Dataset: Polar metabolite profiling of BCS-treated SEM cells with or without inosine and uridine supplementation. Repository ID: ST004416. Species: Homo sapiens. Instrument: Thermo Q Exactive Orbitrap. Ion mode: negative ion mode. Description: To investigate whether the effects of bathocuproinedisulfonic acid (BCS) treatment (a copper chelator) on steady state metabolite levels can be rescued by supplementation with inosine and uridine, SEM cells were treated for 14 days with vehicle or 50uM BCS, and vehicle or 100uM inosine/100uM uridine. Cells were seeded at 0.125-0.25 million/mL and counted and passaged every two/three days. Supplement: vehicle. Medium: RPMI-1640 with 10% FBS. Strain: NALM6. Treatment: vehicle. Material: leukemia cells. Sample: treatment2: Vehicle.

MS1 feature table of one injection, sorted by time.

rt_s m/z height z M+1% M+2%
460 165.033 8.6e5 - - -
460 201.041 5.9e5 - - -
460 94.925 5.5e5 - - -
460 178.976 3.4e5 - - -
460 131.025 2.8e5 - - -
461 145.004 1.7e6 - - -
461 201.022 1.5e6 - - -
461 247.046 1.2e6 - - -
461 145.028 1.1e6 - - -
461 125.026 8.3e5 - - -
461 319.031 7.3e5 - - -
461 237.062 6.1e5 - - -
461 187.026 5.6e5 - - -
461 193.025 5.5e5 - - -
461 392.036 5.3e5 - - -
461 410.960 3.4e5 - - -
461 211.987 2.9e5 - - -
461 144.991 2.7e5 - - -
461 362.993 2.5e5 - - -
462 118.052 1.5e6 - - -
462 112.989 1.5e6 - - -
462 75.009 9.3e5 - - -
462 86.001 7.2e5 - - -
462 183.007 7.0e5 - - -
462 340.060 6.3e5 - - -
462 318.052 6.1e5 - - -
462 401.057 5.8e5 - - -
462 223.046 3.7e5 - - -
462 423.058 3.4e5 - - -
462 307.989 3.3e5 - - -
462 226.018 3.1e5 - - -
462 586.992 2.2e5 - - -
463 175.036 1.7e6 - - -
463 308.067 1.5e6 - - -
463 174.964 1.5e6 - - -
463 211.002 1.4e6 - - -
463 277.056 1.4e6 - - -
463 334.076 1.2e6 - - -
463 275.041 1.2e6 - - -
463 201.052 1.1e6 - - -
